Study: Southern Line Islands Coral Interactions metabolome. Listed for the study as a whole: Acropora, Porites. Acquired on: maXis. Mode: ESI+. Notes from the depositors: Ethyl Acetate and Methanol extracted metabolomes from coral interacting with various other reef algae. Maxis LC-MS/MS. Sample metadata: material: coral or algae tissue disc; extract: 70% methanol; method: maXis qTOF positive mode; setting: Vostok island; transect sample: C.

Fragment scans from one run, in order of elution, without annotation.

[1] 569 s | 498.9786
m/z	83.0750	124.1402	158.9872	159.1395	163.0935	169.1192	170.0679	177.1937	189.1229	193.1571	205.1842	207.1218	226.9839	235.9352	255.0999	264.2279	277.2190	284.3397	310.1818	315.2009	327.3376	330.2177	363.2734	367.2317	374.1430	375.2411	387.3713	389.3679	419.3578	428.4638	441.3606	455.3869	496.6550	496.9178	497.4084	497.4715
height	49	58	100	56	45	42	39	40	39	40	42	50	91	42	38	41	40	37	44	40	38	40	48	41	42	50	40	39	45	41	38	41	59	44	42	53

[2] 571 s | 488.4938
m/z	123.0603	127.1252	147.1026	152.1374	193.1146	193.1516	197.1165	205.1870	218.9502	221.2186	225.1466	226.9898	248.2134	258.3145	263.1484	268.3367	307.2372	317.1865	319.1956	333.2557	354.1469	375.2613	377.3840	399.3801	403.3799	413.4077	427.3764	429.4041	431.4206	470.3748	485.4605	486.4750	488.4905
height	7	9	8	10	9	8	7	7	11	7	7	8	8	7	9	7	7	10	21	7	7	12	7	7	7	8	8	8	11	8	7	10	100

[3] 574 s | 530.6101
m/z	109.1192	121.1183	125.1115	137.1147	189.1667	191.0934	191.7984	205.1215	223.1203	239.1964	251.2393	256.0705	275.2110	301.9327	305.1837	345.2140	346.8617	352.4147	377.3134	398.4147	400.3195	401.2878	423.2432	465.3161	467.3750	471.3725	473.3841	473.4620	475.3296	485.4606	485.5351	527.2130	527.5172	528.5328	528.6627	530.6067
height	52	51	48	51	52	45	48	51	45	45	52	48	45	49	54	50	46	51	48	54	45	56	46	48	50	91	46	57	57	48	48	70	85	46	49	100

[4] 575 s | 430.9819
m/z	125.1157	135.1360	158.9881	159.9944	205.1871	226.7923	226.9896	227.0172	235.1684	243.1530	244.1379	251.1636	255.1985	265.2607	297.2301	300.1334	305.2552	310.3221	315.1833	321.2299	341.2609	343.3194	345.2214	345.2547	361.2921	371.3416	372.2550	392.3902	411.2776	415.3566	415.4337	428.3088	429.2847	429.3336	429.4424
height	17	20	100	20	15	14	18	17	15	15	19	23	15	25	21	23	20	15	20	16	19	23	15	16	15	15	25	23	18	16	15	18	15	18	22

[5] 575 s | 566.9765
m/z	123.0650	156.8678	158.9888	195.1262	213.1084	226.9854	243.2027	254.1058	273.7271	309.1756	362.4166	362.9787	363.3000	363.9870	389.4032	434.2929	439.3057	449.4428	458.3608	491.4698	497.3073	501.4395	501.5286	504.4928	520.6738	524.5154	525.4229	532.9597	547.5093	548.6641	550.5782	563.4588	564.4680	564.6927	564.7227	565.4169
height	12	11	10	11	10	100	11	11	13	11	13	24	10	13	13	10	12	11	11	11	11	13	12	10	16	10	10	11	14	10	10	13	17	10	13	23

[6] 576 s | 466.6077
m/z	97.1170	109.1150	110.1205	127.1342	127.1656	137.0727	138.0860	163.0960	163.1723	171.0870	175.9849	179.1012	185.0338	203.1365	228.1973	235.1196	239.1256	240.9512	263.1613	266.1241	303.8692	309.2115	310.2204	321.0444	330.2105	360.2410	363.3456	367.2487	386.3416	402.4130	416.7045	448.4391	463.4588	464.3734
height	65	65	77	60	58	74	79	69	63	63	63	94	55	68	68	66	56	63	55	55	68	60	66	63	60	61	79	65	56	56	55	61	61	100

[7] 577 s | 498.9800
m/z	126.1128	149.1545	158.9892	188.1470	203.9401	225.1795	226.9122	226.9864	228.9899	234.2140	235.2753	236.1829	249.2148	253.1833	258.3241	281.1701	281.3003	309.2710	320.9181	341.8899	391.2594	418.4820	428.3979	431.1833	445.4304	453.7318	477.5488	495.5810	495.8835	496.3764	496.5811	497.2937	497.3793	497.4574
height	11	11	12	11	10	11	12	100	10	14	11	10	21	11	12	19	10	11	11	13	12	10	10	10	10	15	10	10	13	20	19	11	12	11

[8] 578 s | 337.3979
m/z	97.0767	97.1052	97.1248	107.0982	108.8728	109.1175	115.1350	123.1405	130.1412	133.1190	135.0389	137.1123	149.1666	158.8409	165.0950	169.1321	179.1838	183.1245	185.1394	219.0862	263.1936	266.3352	276.3216	277.2323	279.1911	298.3567	335.1916
height	66	73	58	49	55	63	51	57	69	52	55	64	39	18	46	97	49	58	58	22	51	58	54	63	51	100	49

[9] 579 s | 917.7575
m/z	226.9903	236.0025	263.1678	330.2611	354.3416	394.3245	403.7597	415.2412	423.2968	427.3316	471.3089	472.3132	474.4197	522.6207	527.3820	528.3865	563.3229	563.4214	565.3128	581.3300	581.3801	582.3329	598.1226	602.8538	619.3882	621.4011	621.4440	637.4008	638.4131	639.4072	675.4537	676.4669	693.4811	694.4775	731.5298	843.7238
height	17	12	11	14	13	11	14	23	13	11	59	13	14	13	100	35	11	11	14	93	11	36	12	11	32	17	11	55	31	17	20	13	23	24	22	12

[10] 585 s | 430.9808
m/z	90.9871	124.0670	125.0155	158.9856	163.1443	197.1304	207.2393	217.1109	221.1475	223.0995	226.9906	227.0562	236.1768	248.9854	279.2044	293.1878	299.1480	299.1859	312.9891	317.1085	321.2727	328.2169	329.2924	335.0641	359.2406	361.3261	371.2955	373.2888	387.3086	413.8327	415.2633	428.3608	429.2924	429.3221	429.3553	429.3996
height	23	20	25	100	25	20	27	29	21	30	21	33	23	20	26	20	24	23	26	21	24	33	22	20	23	24	22	33	23	24	24	23	22	37	22	23

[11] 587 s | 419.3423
m/z	85.9053	109.1177	114.1094	115.0944	122.0766	123.0978	125.1145	134.0853	158.9789	160.1354	165.1155	171.1260	197.1416	217.0405	227.0621	261.2178	277.2223	290.3183	291.2823	292.2036	293.1844	294.1770	331.2698	333.3611	335.2281	342.2728	348.2421	348.3127	349.2159	361.2921	373.3734	387.2929	417.2988	417.3191	417.3622	419.3415
height	24	25	23	25	17	22	19	30	17	19	26	23	25	19	24	21	19	19	22	17	23	18	22	17	19	20	17	19	19	22	18	22	40	27	38	100

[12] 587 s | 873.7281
m/z	74.0493	99.0924	172.1430	215.1795	226.9851	273.2268	319.1783	337.2391	349.0523	351.7947	362.9844	364.2681	365.2413	373.0504	382.4548	396.4896	410.5029	430.9808	454.0075	464.3462	498.9688	510.6588	522.6662	599.5790	599.9543	601.5692	606.4883	673.0348	683.1992	762.4285	763.4291	827.8190	870.7900	871.6909	871.7568	873.7177
height	57	43	56	47	68	51	47	45	48	60	57	49	51	52	48	47	62	44	60	50	47	51	50	50	49	50	43	43	43	47	52	44	68	89	67	100

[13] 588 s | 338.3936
m/z	111.1337	121.1205	123.0989	127.1319	137.1284	160.1329	173.1028	184.1360	186.1212	204.2216	221.1505	224.1770	241.2046	265.2189	276.2025	281.2168	298.3705	304.9145	320.3814	321.1550	323.2415	336.2347	336.2748	338.3947
height	30	22	23	13	25	23	14	25	24	11	17	19	14	22	12	18	20	19	12	9	20	19	23	100

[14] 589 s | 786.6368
m/z	166.9673	188.1743	197.1165	215.1795	226.9831	272.2012	282.7945	291.2076	308.9273	353.3569	354.2480	362.9890	363.2849	377.2758	378.9653	379.9666	417.3833	420.3489	432.4117	436.8477	446.8935	489.4729	501.3459	516.5093	519.5038	567.5109	589.4069	607.9030	656.5559	725.6222	727.6035	728.6154	773.7592	783.6853	784.6198	786.6349
height	12	13	14	15	35	12	13	17	12	13	12	16	12	14	16	24	11	12	17	16	15	12	13	11	12	12	14	12	11	12	17	17	12	14	11	100

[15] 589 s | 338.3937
m/z	97.1170	107.0961	114.1099	133.0409	133.1098	135.0280	136.1421	143.1058	145.1273	159.0843	167.0985	194.1127	211.1315	227.0202	229.1997	249.1739	254.8044	263.2101	265.1671	266.9560	294.1804	307.1953	321.3844	336.2821	338.3908
height	27	22	18	15	24	19	15	19	17	20	21	19	14	22	19	19	18	20	18	6	13	17	34	10	100

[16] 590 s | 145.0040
m/z	57.0271	103.9691	105.9695	107.0214	121.9838	123.9802	131.0732	132.0892	133.9786
height	11	100	14	22	16	16	9	13	11

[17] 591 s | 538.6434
m/z	95.1027	107.9852	109.0136	109.1205	151.0974	151.1709	154.1589	189.0836	204.9893	226.9860	227.1210	239.2690	254.3218	256.3035	276.8399	284.3324	307.1588	315.2488	332.3571	337.2776	403.2259	441.2828	446.3612	465.3695	497.3564	498.3592	498.4240	499.3332	500.3811	506.3786	520.6205	521.6453	535.3914	536.4247	536.4713	536.6918
height	12	10	10	12	9	9	10	9	10	9	9	9	34	14	9	10	9	10	9	9	9	26	9	9	41	13	9	10	11	10	22	12	11	9	13	100

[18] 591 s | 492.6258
m/z	107.1007	128.1613	136.1298	158.9982	161.1564	181.0769	184.9192	208.9150	218.1639	221.1878	225.1455	235.1642	247.1752	250.1917	252.1759	265.2240	279.1397	305.1917	320.2337	321.2925	328.9296	346.3300	354.8571	357.2044	377.3318	393.1811	403.2699	407.2608	435.3418	446.4663	489.3671	489.4208	489.4926	490.4352	490.4888
height	58	70	64	61	64	77	73	74	65	95	73	67	73	65	82	77	71	91	70	61	68	61	68	85	64	64	59	59	61	62	68	65	100	61	73

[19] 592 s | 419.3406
m/z	113.1124	120.1034	121.1133	123.0596	149.0444	155.1639	158.9876	164.9229	177.1133	179.1322	209.1078	219.0923	235.1642	237.1401	239.1705	249.1035	251.1276	255.1559	278.1895	291.2027	297.2560	305.2223	305.2846	319.1909	321.3175	323.2399	334.2577	338.4008	351.3040	363.3399	371.2971	401.2977	403.3498	417.3573	417.4356	419.3380
height	14	13	20	16	24	15	15	16	14	16	14	16	15	18	18	14	22	15	19	15	17	15	19	14	17	17	16	14	14	18	16	15	19	38	36	100

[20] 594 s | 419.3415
m/z	89.9533	127.1320	137.0797	150.1162	158.9940	171.0948	171.1416	177.1195	193.1141	202.1335	235.1745	261.2275	279.1944	279.2310	287.1694	293.1793	294.1880	298.2570	299.2548	305.1474	316.2832	317.2645	319.2744	321.1815	333.2448	341.7501	349.2643	353.2896	360.0370	361.2861	401.3728	402.3851	417.2539	417.3449	417.4352	419.3442
height	16	13	12	11	15	11	10	13	18	10	10	10	11	10	11	25	13	14	12	12	10	11	11	10	11	12	12	11	10	18	10	14	11	19	26	100

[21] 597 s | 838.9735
m/z	158.9890	165.2050	175.1383	175.1673	175.9691	201.8647	226.9884	239.1317	243.9793	249.1394	268.9761	305.1822	310.2520	333.2630	349.2383	362.9814	363.9911	373.9659	385.4424	401.0566	413.4319	430.9843	432.9749	498.3199	498.9692	499.1689	507.2999	519.5492	521.9020	526.4957	541.0917	565.6536	571.5533	662.4241	773.0396	836.6447
height	46	26	24	22	20	21	29	23	21	23	20	22	22	22	24	52	40	20	20	20	25	100	38	21	25	24	27	22	24	25	22	22	22	21	21	21

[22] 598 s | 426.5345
m/z	107.1005	123.0593	137.0776	172.0781	181.1880	183.1626	189.0822	191.2066	195.1294	210.1179	213.0421	215.0573	221.9538	226.2873	227.2876	230.2772	233.1556	259.0001	263.1812	267.1972	272.1755	279.2049	289.1568	291.2387	300.8690	301.1798	301.2523	315.1521	315.2285	334.2273	339.3852	352.4191	353.1893	367.3105	424.4242	424.4734
height	41	55	57	59	74	55	41	44	51	50	43	44	49	100	45	46	51	51	44	45	41	67	40	50	46	41	41	49	79	71	40	40	73	48	44	40

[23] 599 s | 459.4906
m/z	46.9146	103.9803	111.0626	121.0046	123.0958	165.1490	184.9178	195.0988	205.1133	218.1567	233.1404	237.1571	249.1555	249.1995	251.1956	259.1763	318.1982	327.2122	345.2924	347.1998	371.2502	373.3203	377.2534	391.3153	399.3382	399.4128	401.3674	403.3487	427.3201	439.7660	451.9199	457.3481	457.3977	457.4752	457.5269	459.4890
height	6	6	7	6	7	6	6	6	6	6	7	7	7	7	7	6	7	6	7	7	6	7	7	6	6	8	7	7	8	8	8	7	6	12	8	100

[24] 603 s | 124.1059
m/z	106.0821	107.0734	107.0869	108.0851	121.1043	122.1116
height	100	27	61	40	67	45

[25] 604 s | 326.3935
m/z	94.0811	97.1153	102.0144	102.1116	103.1090	109.1160	112.0969	112.1261	113.1340	122.0859	123.0647	175.1093	188.1333	198.1602	202.9040	211.1691	239.1964	248.8065	256.3031	257.3061	259.1951	264.7103	265.8709	266.2865	270.3230	271.2104	271.2694	284.2089	284.3330	308.3755	309.2011	309.2361	314.3040	324.3770	326.3938
height	27	27	17	32	26	26	27	25	16	22	22	21	6	31	24	19	10	15	48	17	20	10	16	12	26	17	23	19	22	28	14	23	24	21	100

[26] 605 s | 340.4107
m/z	104.9271	111.1057	111.1296	114.1027	115.9964	116.1230	116.9567	123.0815	123.1278	131.1439	134.0014	140.1368	149.1121	149.1510	168.1255	172.1966	173.0439	184.9107	198.1588	201.1399	207.1461	211.1791	213.1448	214.2009	220.1466	226.1496	230.8644	242.2768	280.2043	281.1614	284.3347	320.3791	325.2104	338.3817	338.4074	340.4076
height	8	10	8	10	6	8	6	11	10	8	11	4	7	10	8	9	10	6	11	8	7	11	8	9	7	9	8	8	9	8	10	8	10	8	5	100

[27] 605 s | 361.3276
m/z	90.9959	93.0811	122.9998	123.1124	124.0306	125.0546	152.0970	158.9865	161.1232	179.1665	181.1086	188.0773	188.9327	196.1326	227.0605	235.1179	237.1366	240.2023	241.1689	249.1815	250.1471	253.1467	255.1935	268.2826	274.2753	275.1925	289.1812	291.9328	300.1726	301.1943	303.1630	303.2324	305.1799	315.2304	345.2485	359.2942
height	22	27	37	35	32	30	34	100	36	40	26	22	38	38	30	27	30	22	27	34	24	26	27	27	23	27	25	24	25	41	25	31	30	29	27	28

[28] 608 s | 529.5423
m/z	123.0642	150.1065	151.0811	158.9908	164.9433	181.1127	205.1956	206.0662	216.9555	218.1445	221.1120	226.9877	253.1771	254.3185	311.1829	317.1866	320.2603	333.3321	335.1479	343.3195	403.3319	406.9216	443.3805	443.5043	445.4346	459.4823	461.4416	463.2232	468.1633	471.4633	513.4830	522.6708	527.3688	527.4440	527.5262	529.5420
height	7	6	6	15	7	9	9	7	17	10	6	10	6	6	7	6	7	7	7	6	10	6	7	6	6	6	17	7	8	6	9	7	6	6	43	100

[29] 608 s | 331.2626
m/z	95.0935	107.1023	107.9837	109.0848	121.1183	125.1157	136.1050	159.1446	185.1449	189.1941	198.1574	229.1455	235.1624	238.1908	251.1952	261.1921	263.1609	287.1762	287.2100	301.2172	304.1851	313.2322	314.3322	329.2587	331.2609
height	19	17	5	22	13	11	14	14	13	17	10	17	7	12	17	19	16	15	12	8	15	14	10	8	100

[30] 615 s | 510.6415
m/z	123.1031	151.1754	153.8030	162.1584	170.9950	172.1520	179.1377	208.2401	237.1504	254.1154	255.1890	256.3075	257.3175	259.3266	265.2678	284.3460	286.3587	289.3023	292.7284	297.3440	338.4074	374.3103	405.3393	425.2957	448.3492	468.8467	489.3884	507.4235	507.6610	507.7146	508.4188	508.6687
height	51	29	33	34	31	50	34	31	40	30	30	39	39	36	31	65	95	31	37	29	32	31	30	31	31	35	30	51	53	30	87	100
